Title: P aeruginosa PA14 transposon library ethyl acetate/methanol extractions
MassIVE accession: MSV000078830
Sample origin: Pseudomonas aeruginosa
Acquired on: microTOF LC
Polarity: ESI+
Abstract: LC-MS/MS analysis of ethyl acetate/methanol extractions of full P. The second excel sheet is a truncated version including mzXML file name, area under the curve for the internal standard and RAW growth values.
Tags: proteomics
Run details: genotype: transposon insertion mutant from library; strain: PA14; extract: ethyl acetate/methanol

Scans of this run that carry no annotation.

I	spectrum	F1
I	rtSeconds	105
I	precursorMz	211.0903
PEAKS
70.066:823,
83.056:602,
95.061:663,
109.058:663,
110.074:602,
114.093:663,
118.056:683,
129.042:502,
154.058:582,
167.066:643,
168.066:9999,
169.069:763,
181.074:582,
182.091:462,
183.092:2189,
194.071:663,
196.066:3332
//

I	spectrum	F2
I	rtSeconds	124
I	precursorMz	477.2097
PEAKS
81.035:1039,
124.044:843,
138.071:843,
141.061:955,
150.061:2416,
151.063:955,
157.096:3061,
158.103:899,
168.062:2191,
169.091:871,
178.127:1124,
189.042:1067,
205.070:1067,
214.048:2191,
215.134:983,
217.111:843,
226.135:983,
229.154:9999,
230.155:3286,
235.068:2978,
237.121:3960,
247.102:1124,
249.091:1180,
263.056:2191,
281.072:1152,
312.186:1405,
316.034:1152,
362.148:899,
369.214:1039,
371.659:871,
375.231:899,
378.129:5224,
379.134:2416,
434.230:927,
436.784:1011,
459.178:1517
//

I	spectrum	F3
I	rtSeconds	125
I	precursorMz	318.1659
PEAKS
84.078:1510,
98.061:734,
113.061:901,
125.066:734,
130.068:1195,
133.062:671,
142.100:629,
147.112:2619,
150.026:713,
153.102:776,
158.062:629,
159.098:713,
160.077:1970,
176.108:587,
181.099:1257,
182.083:650,
185.119:608,
190.078:691,
199.120:608,
201.113:629,
208.133:755,
209.121:818,
217.130:1446,
227.115:2138,
228.118:671,
244.163:1929,
245.128:776,
254.125:1027,
255.108:1027,
257.091:566,
267.114:671,
280.109:608,
283.126:1048,
300.168:9999,
301.177:922,
316.204:629
//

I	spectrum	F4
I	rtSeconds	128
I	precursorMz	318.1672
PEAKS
70.065:1631,
84.081:2888,
87.029:856,
96.083:775,
98.057:936,
102.089:2246,
120.082:2459,
125.073:2700,
130.067:2968,
137.081:802,
147.112:936,
151.086:1177,
153.103:2566,
173.127:936,
176.125:882,
181.096:2754,
186.085:1871,
200.093:1123,
203.114:2834,
208.097:936,
217.130:1230,
226.145:936,
227.117:6308,
241.078:1069,
244.166:2942,
245.124:1123,
246.186:1203,
252.111:1016,
255.111:1069,
256.113:1898,
260.166:856,
282.161:1390,
284.189:962,
289.077:802,
300.167:9999,
301.174:4331
//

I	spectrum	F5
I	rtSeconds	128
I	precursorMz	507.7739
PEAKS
70.066:1527,
110.072:2878,
116.068:728,
155.093:2131,
181.098:1421,
183.150:853,
191.084:1776,
208.112:870,
213.121:728,
217.118:9999,
218.123:959,
235.117:2149,
237.116:1083,
246.123:2362,
266.120:3960,
272.140:799,
286.137:781,
300.141:1456,
302.165:746,
314.170:6093,
315.187:995,
316.170:835,
328.201:799,
328.687:853,
339.200:1155,
345.167:4511,
346.154:2451,
363.174:2042,
364.180:781,
463.230:781,
473.215:1599,
474.213:1581,
475.213:2042,
476.253:1155,
491.226:1936,
492.217:763
//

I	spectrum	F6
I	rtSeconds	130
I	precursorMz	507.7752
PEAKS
70.066:692,
110.070:3606,
138.064:720,
155.091:738,
183.144:1033,
191.080:1144,
207.120:849,
208.110:1550,
209.089:784,
217.116:9999,
235.121:1052,
237.115:3147,
246.122:1116,
249.101:1172,
263.135:1015,
266.126:2593,
267.129:1005,
296.160:867,
300.149:941,
314.170:9540,
315.176:1208,
318.162:1255,
327.161:793,
328.176:1725,
328.686:720,
337.189:1199,
345.169:2583,
346.154:2223,
363.176:4077,
364.186:1181,
446.217:858,
473.220:1864,
474.207:4843,
475.211:858,
476.257:756,
491.241:1052
//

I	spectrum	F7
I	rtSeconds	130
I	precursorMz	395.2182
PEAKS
70.068:1293,
110.071:6562,
123.053:1428,
137.114:1190,
148.088:1224,
155.093:9999,
156.087:1394,
168.115:1122,
169.094:1157,
175.095:1088,
176.080:1122,
178.051:1157,
182.088:1157,
183.113:1157,
209.111:2041,
211.142:1531,
217.119:5478,
218.061:1394,
218.130:1666,
220.127:1599,
221.101:3571,
224.088:1565,
233.099:1803,
245.133:1769,
249.102:4218,
251.137:1122,
266.123:9149,
267.124:2788,
287.162:1224,
300.132:1293,
308.164:1157,
314.177:1496,
317.160:1428,
340.237:1224,
346.254:1157,
363.178:2109
//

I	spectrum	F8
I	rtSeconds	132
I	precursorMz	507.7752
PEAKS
110.071:1445,
155.090:1068,
166.064:654,
191.081:3427,
195.113:850,
208.109:1424,
209.093:537,
213.122:579,
217.118:9999,
218.124:839,
223.123:542,
226.119:542,
235.118:638,
237.114:1025,
246.118:999,
266.125:2939,
272.138:669,
286.134:643,
300.145:521,
302.158:537,
314.171:5703,
315.171:1078,
327.155:669,
328.186:744,
328.683:627,
337.191:1110,
345.167:2322,
346.153:1653,
363.177:2646,
364.179:701,
446.209:829,
473.220:1705,
474.211:2673,
475.212:903,
491.239:1185,
492.229:521
//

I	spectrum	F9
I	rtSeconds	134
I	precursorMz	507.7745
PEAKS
70.064:831,
101.068:1151,
110.071:2763,
155.090:3603,
165.100:931,
173.082:861,
180.110:941,
181.097:1201,
191.086:1842,
208.107:1471,
209.096:1551,
213.125:1051,
217.119:9999,
218.117:2042,
235.120:2412,
237.115:1542,
246.124:1011,
249.097:1141,
266.124:3354,
272.136:1241,
286.137:1121,
296.158:1031,
300.150:841,
314.172:8466,
315.178:791,
328.160:921,
328.689:851,
337.194:831,
345.168:3232,
346.152:2302,
363.176:3283,
446.213:951,
473.220:1511,
474.207:4133,
476.250:791,
491.233:1311
//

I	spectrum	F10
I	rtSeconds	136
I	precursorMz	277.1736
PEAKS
70.065:4301,
71.066:727,
72.079:1022,
84.045:2573,
86.095:2141,
98.061:2318,
100.075:688,
110.039:668,
110.099:668,
120.080:589,
126.054:1551,
130.048:2810,
147.074:1866,
151.123:1199,
155.159:707,
165.136:1415,
166.063:688,
167.153:806,
169.133:4087,
174.092:707,
182.125:648,
183.148:9999,
184.150:1748,
194.130:1178,
195.102:825,
197.125:1376,
210.161:923,
211.144:8095,
212.149:1886,
213.101:845,
227.101:2495,
228.105:806,
240.840:982,
241.154:1199,
244.129:2357,
264.208:1808
//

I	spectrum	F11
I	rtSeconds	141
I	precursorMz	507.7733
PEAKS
86.093:1626,
110.073:4755,
126.062:1301,
159.090:1830,
174.093:1382,
181.104:2032,
188.097:1341,
191.064:1260,
195.111:1626,
201.095:2073,
205.101:2561,
208.102:1910,
209.104:1382,
215.138:1423,
217.116:9999,
236.214:1382,
237.110:4389,
238.128:1708,
245.071:1463,
266.126:3576,
296.141:1463,
312.200:1910,
313.129:1708,
314.169:6664,
328.184:1382,
337.193:3942,
342.176:1301,
344.182:1504,
345.152:1788,
346.155:2641,
362.193:1301,
363.174:2763,
384.224:1544,
447.210:1708,
469.107:1341,
473.221:1830
//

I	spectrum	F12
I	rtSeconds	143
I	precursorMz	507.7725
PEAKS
98.055:1795,
110.072:1197,
153.102:1655,
155.092:3274,
181.101:3449,
183.156:1267,
208.112:1866,
213.120:2077,
217.117:9999,
223.126:1338,
237.129:1302,
238.122:1831,
244.139:2007,
246.117:1232,
249.107:1725,
263.128:1444,
266.123:3591,
267.121:2113,
300.143:2500,
310.163:1478,
313.129:1409,
314.165:4260,
315.170:1373,
329.166:1620,
334.187:1232,
342.191:1302,
343.686:1232,
345.167:4648,
346.150:3064,
363.177:3662,
364.173:1302,
374.158:2042,
473.221:1691,
474.218:4858,
476.269:2641,
491.231:2780
//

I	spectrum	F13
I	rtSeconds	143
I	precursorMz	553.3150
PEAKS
120.080:927,
133.062:927,
139.092:1011,
169.122:899,
170.054:1067,
171.111:1095,
211.147:1433,
212.100:1377,
213.110:871,
229.154:9999,
230.117:4128,
233.128:871,
239.142:1938,
244.128:8905,
245.120:1854,
267.132:1124,
294.172:899,
303.060:871,
307.191:1152,
308.152:955,
309.145:2079,
310.157:1067,
313.175:871,
324.157:1573,
325.187:2978,
326.194:1714,
336.129:1152,
343.202:2556,
377.123:983,
381.655:1067,
406.182:1011,
423.224:955,
440.255:1601,
442.250:1011,
445.218:1011,
536.330:871
//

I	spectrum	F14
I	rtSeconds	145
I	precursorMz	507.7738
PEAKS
84.041:1316,
110.072:1417,
120.088:1240,
125.069:937,
176.083:1367,
181.096:2583,
195.111:1595,
207.129:1063,
213.120:1721,
215.128:1038,
217.119:9999,
218.127:1215,
223.116:1721,
246.124:1367,
249.096:1595,
266.126:4885,
300.146:1215,
301.147:1164,
314.173:6406,
316.170:962,
327.154:2228,
328.174:3291,
328.680:1620,
329.173:1012,
337.194:1089,
340.220:1215,
345.161:2178,
363.174:1367,
364.176:1924,
392.162:1443,
446.227:2253,
473.217:2051,
474.207:3088,
475.208:1924,
476.262:1038,
491.235:1518
//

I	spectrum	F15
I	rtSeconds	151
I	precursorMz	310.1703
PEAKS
70.065:1968,
84.083:1012,
104.053:1733,
120.081:2998,
121.085:440,
129.100:1940,
130.086:1987,
147.111:2746,
209.126:1162,
217.132:3899,
226.153:1996,
244.165:9999,
245.165:1649,
300.168:1518
//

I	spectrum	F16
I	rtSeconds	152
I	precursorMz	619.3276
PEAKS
104.052:4523,
120.079:2438,
144.059:1060,
147.107:1413,
181.094:1872,
183.153:1025,
199.066:1272,
201.106:1695,
203.107:1272,
217.130:1837,
226.147:4416,
227.168:1095,
229.101:2827,
230.102:1908,
231.137:1236,
244.162:9999,
245.153:2297,
263.136:1520,
293.123:1095,
310.136:1131,
327.157:1766,
341.986:1095,
358.165:1908,
376.166:7948,
387.204:1025,
391.235:1201,
392.239:1555,
439.309:1272,
445.204:1095,
455.212:1025,
463.203:1025,
473.230:2191,
488.280:2402,
501.240:1201,
564.209:1166,
619.324:2226
//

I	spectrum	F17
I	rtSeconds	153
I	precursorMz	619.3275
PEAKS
84.076:765,
103.059:522,
104.052:1100,
116.070:1063,
120.083:541,
136.072:578,
155.090:597,
168.087:709,
196.074:615,
199.076:597,
201.107:746,
213.120:541,
217.135:1847,
227.143:970,
229.108:1213,
244.165:9999,
245.132:2481,
246.125:671,
253.121:541,
259.083:802,
273.145:578,
282.141:597,
310.170:877,
321.063:653,
324.155:615,
358.163:933,
376.165:2741,
377.166:1100,
380.137:578,
391.232:2257,
428.222:541,
459.029:765,
470.264:1473,
473.202:560,
488.282:784,
617.336:1119
//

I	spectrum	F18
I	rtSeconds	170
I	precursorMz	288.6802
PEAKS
83.056:978,
87.100:757,
95.055:757,
107.064:662,
110.071:9999,
116.070:2082,
123.067:1230,
125.069:820,
126.112:1136,
134.064:757,
137.085:1009,
138.068:410,
145.048:1041,
178.130:7035,
179.124:1136,
183.139:1483,
189.078:757,
200.093:1167,
202.105:1294,
223.156:7602,
224.165:662,
225.159:599,
228.111:726,
236.821:1167,
251.152:1924,
253.171:788,
259.190:788,
270.193:757,
283.040:788
//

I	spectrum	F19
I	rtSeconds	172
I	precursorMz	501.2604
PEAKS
70.064:1300,
116.029:687,
120.082:1533,
127.086:1595,
133.062:687,
136.075:2331,
148.073:712,
155.080:3496,
183.150:3950,
201.140:760,
204.141:1411,
213.089:2147,
214.092:834,
217.135:2086,
229.102:736,
230.113:9999,
231.115:1902,
233.126:1693,
240.168:1067,
245.136:920,
251.147:650,
252.132:1902,
261.123:2859,
262.117:785,
269.162:957,
290.144:663,
301.191:1411,
337.223:4135,
338.232:748,
365.226:1778,
387.211:724,
399.202:846,
408.200:810,
416.203:663,
462.260:785,
476.271:675
//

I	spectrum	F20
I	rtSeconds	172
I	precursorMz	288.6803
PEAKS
69.068:1058,
70.066:1058,
93.045:600,
110.072:9999,
116.070:1182,
132.079:846,
155.096:582,
161.107:476,
168.073:459,
178.134:4726,
211.142:511,
218.118:423,
221.150:406,
223.154:3562,
224.161:511,
225.168:423,
228.133:494,
245.163:705,
251.153:1199,
258.114:441,
268.133:511,
281.220:617
//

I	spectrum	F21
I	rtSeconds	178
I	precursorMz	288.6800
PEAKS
95.055:909,
99.093:883,
110.073:9999,
116.070:1532,
144.075:805,
146.056:701,
158.063:545,
159.066:493,
160.081:623,
164.090:701,
165.038:1065,
166.129:883,
175.059:493,
178.134:3635,
180.141:519,
181.135:545,
206.129:545,
222.936:831,
223.153:5922,
224.165:649,
229.174:1065,
233.070:519,
233.888:597,
234.132:675,
246.132:519,
248.940:961,
251.146:2337
//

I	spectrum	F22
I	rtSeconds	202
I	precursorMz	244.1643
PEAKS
89.039:1034,
96.089:804,
130.068:1034,
144.044:920,
148.081:1149,
158.055:1417,
159.067:9999,
160.073:766,
172.077:2490,
173.085:881,
175.064:1417,
184.080:1571,
185.085:2069,
186.057:958,
198.088:1915,
212.117:536,
216.108:1111,
218.146:1302,
237.028:1379,
242.143:1417
//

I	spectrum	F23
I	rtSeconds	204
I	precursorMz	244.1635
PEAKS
91.059:827,
129.071:1023,
146.056:1102,
147.059:1221,
158.054:2362,
159.066:9135,
160.074:4331,
168.090:906,
170.055:1339,
172.072:4841,
173.094:1063,
174.085:1181,
175.062:5746,
183.070:827,
184.078:2284,
186.096:551,
198.096:551,
200.058:1142,
203.089:827,
210.088:984,
224.127:1023,
242.150:3149,
244.166:9999
//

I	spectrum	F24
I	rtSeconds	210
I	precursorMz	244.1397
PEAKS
95.049:431,
130.061:1789,
144.044:543,
145.056:1070,
146.059:1182,
147.062:495,
154.066:559,
158.062:3579,
159.068:9999,
162.053:1166,
163.062:527,
168.082:527,
172.074:5014,
173.078:911,
174.057:495,
175.080:975,
183.064:942,
184.074:1006,
185.082:591,
186.081:591,
188.067:591,
196.097:447,
197.086:1198,
198.090:687,
199.093:431,
200.111:878,
207.977:415,
210.086:479,
211.096:431,
212.113:671,
216.108:559,
224.108:511,
242.154:479
//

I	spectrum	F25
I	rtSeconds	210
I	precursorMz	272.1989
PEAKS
146.063:561,
158.055:1426,
159.068:3879,
160.073:1238,
161.074:654,
162.055:491,
168.085:795,
172.074:2688,
174.067:537,
175.061:1028,
184.076:4555,
185.081:1168,
186.092:1191,
198.096:1121,
200.084:514,
209.045:748,
213.110:795,
215.097:608,
216.098:631,
244.126:537,
258.134:561,
270.191:6357,
272.203:9999
//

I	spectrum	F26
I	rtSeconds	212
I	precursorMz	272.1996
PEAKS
133.040:528,
146.063:404,
159.067:3632,
160.072:512,
168.069:450,
172.074:1553,
173.079:341,
175.063:1009,
178.050:404,
184.071:2453,
185.082:652,
186.088:854,
187.093:419,
188.062:419,
199.090:931,
202.102:404,
214.079:590,
239.931:450,
256.171:419,
270.011:341,
270.181:3525,
272.200:9999
//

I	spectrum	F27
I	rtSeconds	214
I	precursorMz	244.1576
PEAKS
118.063:1039,
130.069:942,
145.048:942,
146.055:1072,
158.055:3768,
159.069:9999,
160.071:7016,
170.059:1104,
171.062:747,
172.073:6106,
175.059:1169,
176.066:1039,
183.070:844,
184.075:6755,
185.077:6657,
185.901:812,
186.062:2468,
187.088:422,
188.080:974,
199.094:617,
210.106:1007,
212.103:2046,
238.837:942,
242.145:1429
//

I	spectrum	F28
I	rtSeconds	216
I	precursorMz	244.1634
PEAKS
91.059:608,
129.071:695,
130.058:804,
144.044:457,
146.056:1608,
147.074:522,
157.095:522,
158.055:587,
159.068:9999,
160.071:2303,
161.083:544,
162.055:1696,
168.080:544,
172.076:1044,
173.078:1239,
174.056:478,
175.059:1391,
176.041:695,
184.072:2564,
185.082:804,
186.054:782,
188.106:587,
193.965:652,
198.093:630,
215.097:565,
242.157:1152
//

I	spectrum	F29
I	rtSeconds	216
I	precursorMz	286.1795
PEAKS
81.064:2000,
131.048:1615,
146.063:1923,
147.074:2308,
154.074:1615,
158.055:2000,
159.064:7385,
160.070:3230,
162.055:3538,
163.063:1461,
168.065:2077,
172.074:2616,
174.059:2077,
175.064:9541,
179.090:1769,
184.073:3846,
185.085:2000,
186.060:3307,
197.097:1846,
198.089:4154,
199.094:4000,
200.084:1923,
210.116:1769,
228.018:1615,
243.967:2308,
245.143:1461,
247.123:1846,
268.163:4462,
270.186:9999,
271.200:1461,
284.211:1538
//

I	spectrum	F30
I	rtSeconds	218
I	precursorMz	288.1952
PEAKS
82.066:934,
115.035:729,
136.049:797,
147.066:524,
156.074:501,
157.079:592,
159.065:5898,
160.075:1457,
162.058:2301,
166.072:547,
171.070:684,
172.077:2027,
173.080:524,
174.064:1276,
175.058:1321,
178.170:843,
184.074:2027,
185.082:1230,
186.081:569,
187.093:547,
188.071:1070,
198.093:1822,
199.094:980,
212.107:956,
214.117:774,
215.088:706,
226.135:638,
232.127:934,
239.103:729,
240.149:547,
268.171:524,
270.186:2619,
271.189:1207,
272.169:547,
286.181:4123,
288.192:9999
//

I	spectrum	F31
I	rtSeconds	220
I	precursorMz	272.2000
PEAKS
120.045:269,
130.092:287,
144.075:185,
145.048:463,
147.066:510,
159.068:2085,
160.073:204,
162.046:287,
168.082:185,
172.073:1288,
174.051:232,
182.131:195,
184.077:1576,
185.074:1047,
186.081:278,
188.062:222,
190.870:408,
198.100:435,
199.097:324,
202.103:454,
203.107:371,
204.071:204,
212.097:195,
225.053:241,
226.126:278,
242.922:204,
270.187:3252,
272.200:9999
//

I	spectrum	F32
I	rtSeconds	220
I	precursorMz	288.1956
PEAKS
115.056:645,
120.045:688,
131.070:796,
140.056:538,
145.040:581,
154.066:559,
156.074:710,
158.058:796,
159.066:5375,
160.076:774,
160.953:559,
162.058:946,
172.074:1849,
174.065:710,
175.060:3806,
176.072:752,
183.070:731,
184.073:2215,
186.083:688,
188.062:581,
189.034:645,
197.111:581,
198.093:1268,
199.094:731,
201.041:666,
202.045:538,
226.154:666,
244.086:817,
248.940:710,
258.145:602,
268.174:602,
270.186:6171,
271.200:538,
272.160:1268,
286.181:3183,
288.193:9999
//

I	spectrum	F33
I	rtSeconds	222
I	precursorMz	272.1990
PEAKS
132.086:229,
143.074:210,
158.055:219,
159.067:4609,
160.077:305,
161.083:238,
162.057:238,
167.075:305,
168.082:449,
170.021:334,
172.072:1011,
173.078:1011,
174.081:258,
175.066:429,
183.070:267,
184.074:3300,
185.086:1078,
186.074:324,
188.063:219,
192.061:305,
198.097:601,
202.082:248,
225.035:344,
229.126:324,
230.170:200,
269.143:296,
270.187:3310,
272.201:9999
//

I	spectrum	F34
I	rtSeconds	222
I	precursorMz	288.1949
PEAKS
143.067:668,
144.190:490,
146.062:802,
156.074:557,
158.055:980,
159.067:3430,
160.075:646,
162.055:1247,
171.070:423,
174.051:1626,
175.060:4343,
183.073:1291,
184.072:1737,
184.955:646,
186.056:1002,
187.056:891,
188.071:423,
189.082:579,
190.087:423,
197.084:646,
198.087:1269,
199.094:601,
201.086:623,
206.931:468,
214.119:690,
223.164:535,
227.127:802,
236.087:468,
245.133:958,
264.140:913,
264.917:557,
270.185:4743,
271.183:1180,
272.162:1402,
286.177:3986,
288.196:9999
//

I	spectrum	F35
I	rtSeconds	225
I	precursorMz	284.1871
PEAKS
84.064:3408,
107.051:3635,
144.043:3750,
146.048:3635,
158.055:6703,
159.068:2273,
160.065:3069,
162.981:3635,
172.080:4658,
173.085:3181,
184.075:8979,
185.081:1817,
186.058:1817,
198.091:9999,
201.085:4772,
202.088:3408,
210.084:3864,
211.092:2727,
227.124:2159,
268.185:3523
//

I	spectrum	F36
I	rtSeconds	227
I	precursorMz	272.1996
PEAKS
146.060:676,
159.068:8402,
160.076:1266,
162.050:431,
168.082:388,
170.057:417,
172.075:2705,
173.079:1683,
174.054:834,
175.065:1539,
183.070:518,
184.074:6171,
185.083:2129,
186.086:1439,
188.060:403,
191.152:360,
198.096:360,
201.113:360,
212.107:388,
213.111:388,
214.089:374,
270.185:8588,
272.198:9999
//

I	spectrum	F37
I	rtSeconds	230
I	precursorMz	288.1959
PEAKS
146.059:435,
158.062:818,
159.067:4489,
160.069:591,
172.074:2585,
175.063:1059,
176.069:533,
183.062:747,
184.072:1605,
185.080:578,
186.088:1514,
188.070:857,
198.093:857,
212.117:409,
226.119:526,
270.185:9999,
271.192:1806,
286.178:1897,
288.194:4672
//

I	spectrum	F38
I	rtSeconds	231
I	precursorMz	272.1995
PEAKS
92.065:174,
115.056:195,
129.071:222,
130.058:417,
133.048:208,
158.055:160,
159.068:3684,
160.068:174,
169.083:334,
170.063:215,
172.075:1654,
173.080:438,
175.060:841,
182.097:195,
184.074:2245,
185.082:1167,
186.085:341,
187.054:292,
188.071:236,
198.084:243,
201.122:188,
212.107:208,
216.098:153,
216.990:188,
242.158:160,
270.185:2785,
272.201:9999
//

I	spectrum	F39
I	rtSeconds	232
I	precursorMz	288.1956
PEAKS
147.072:416,
156.082:406,
158.058:600,
159.068:7880,
160.072:1440,
162.063:648,
172.076:2263,
175.062:2920,
176.069:928,
184.075:2330,
187.087:464,
188.072:1383,
191.055:571,
197.084:406,
198.088:861,
199.096:571,
254.159:638,
270.186:9999,
271.185:1827,
286.179:2108,
288.197:7582
//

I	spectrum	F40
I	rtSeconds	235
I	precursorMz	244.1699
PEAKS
130.068:516,
147.065:386,
159.068:7045,
160.070:994,
168.080:391,
172.075:3408,
173.081:592,
175.063:1239,
184.074:2549,
185.085:696,
186.082:359,
242.151:1478,
244.170:9999
//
